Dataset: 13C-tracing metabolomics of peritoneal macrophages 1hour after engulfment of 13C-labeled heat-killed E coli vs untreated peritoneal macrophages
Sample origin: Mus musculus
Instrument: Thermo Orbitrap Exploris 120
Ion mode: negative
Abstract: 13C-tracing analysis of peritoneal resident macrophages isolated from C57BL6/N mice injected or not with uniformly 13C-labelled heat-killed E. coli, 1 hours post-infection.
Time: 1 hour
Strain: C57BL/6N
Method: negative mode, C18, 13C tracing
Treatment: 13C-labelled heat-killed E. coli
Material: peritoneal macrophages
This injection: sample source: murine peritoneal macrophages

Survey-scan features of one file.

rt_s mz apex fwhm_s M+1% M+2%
31 217.003 1.7e6 2 - -
31 184.986 1.3e6 1 - -
33 96.970 2.1e7 1 - -
33 511.247 6.8e6 1 - -
33 259.022 6.0e6 2 7 1
33 291.083 5.4e6 2 10 -
33 174.041 4.7e6 2 7 -
33 170.833 4.6e6 1 6 53
33 168.991 3.2e6 1 3 -
33 145.963 3.1e6 11 - -
33 168.836 3.0e6 1 - -
33 167.997 2.9e6 2 5 4
33 229.012 2.7e6 2 8 -
33 191.020 2.6e6 2 20 22
33 510.244 1.3e6 2 - -
33 356.999 1.2e6 2 7 -
33 324.094 2.9e7 2 12 2
33 146.046 1.5e7 2 15 9
33 134.895 1.4e7 3 - -
33 132.030 9.2e6 2 17 16
33 78.959 7.2e6 2 - -
33 184.986 7.0e6 2 4 2
33 133.014 6.1e6 2 12 11
33 323.029 6.0e6 2 14 3
33 136.892 4.8e6 2 - -
33 196.895 4.6e6 2 - -
33 135.030 3.0e6 2 4 25
33 151.063 2.8e6 1 - -
33 149.056 2.3e6 2 15 -
33 245.043 2.3e6 2 9 -
33 360.070 2.2e6 1 11 31
33 233.078 1.8e6 2 7 -
33 135.895 1.7e6 4 6 33
33 136.044 1.6e6 2 - -
33 421.006 1.2e6 2 12 -
33 266.968 1.1e6 2 - -
33 171.006 1.1e6 2 - -
34 132.946 1.5e7 1 - -
34 194.947 8.2e6 2 - -
34 176.936 6.9e6 2 - -
34 89.024 6.3e6 1 4 -
34 134.943 5.6e6 1 - -
34 308.099 4.5e6 1 11 -
34 195.051 2.5e6 1 8 -
34 163.840 1.9e6 2 - -
34 152.002 1.8e6 2 5 -
34 165.837 1.6e6 2 - -
34 292.923 1.1e6 2 - -
34 96.970 5.6e7 1 - -
34 175.025 1.5e7 2 7 1
34 128.035 5.9e6 1 7 2
34 343.995 5.5e6 2 9 2
34 159.965 3.8e6 1 - -
34 300.040 2.5e6 1 9 7
34 151.063 2.2e6 1 - -
34 362.051 1.9e6 2 9 -
34 306.077 1.1e7 2 10 6
34 89.024 7.9e6 2 4 -
34 303.141 1.7e6 1 - -
34 189.040 1.5e6 1 - -
34 133.992 1.3e6 1 - -
35 136.892 3.5e6 1 - -
35 444.033 2.2e6 1 11 -
35 346.056 1.0e7 1 11 2
36 239.017 1.5e6 2 7 -
36 124.007 8.7e6 1 2 4
36 145.062 3.6e6 2 6 -
36 197.032 2.2e6 1 - -
36 662.102 1.3e6 1 25 -
36 104.035 1.2e6 2 4 3
36 131.046 1.2e6 2 4 -
37 237.091 3.5e7 1 8 5
37 362.106 2.6e6 1 10 8
37 335.068 2.4e6 1 8 -
37 475.190 1.2e6 1 - -
37 215.033 2.9e6 1 6 35
37 179.056 1.7e6 1 8 -
37 88.040 1.7e6 2 5 -
38 154.062 1.2e6 1 - -
38 114.056 1.1e6 1 - -
38 215.093 5.2e6 1 9 -
38 103.040 4.6e6 1 - -
38 217.119 4.3e6 1 - -
38 187.098 4.0e6 1 - -
38 245.103 2.8e6 1 - -
38 203.093 2.6e6 1 - -
38 116.072 2.1e6 1 - -
38 187.109 2.0e6 1 - -
38 231.087 1.6e6 1 - -
38 244.130 1.2e6 1 - -
38 273.098 1.2e7 1 13 -
38 171.103 8.1e6 1 10 -
38 259.119 6.8e6 1 12 -
38 226.996 5.6e6 1 6 31
38 130.087 5.4e6 1 - -
38 257.103 4.7e6 1 12 -
38 267.074 4.3e6 1 - -
38 273.134 3.3e6 1 - -
38 315.145 3.2e6 1 - -
38 180.067 3.1e6 1 - -
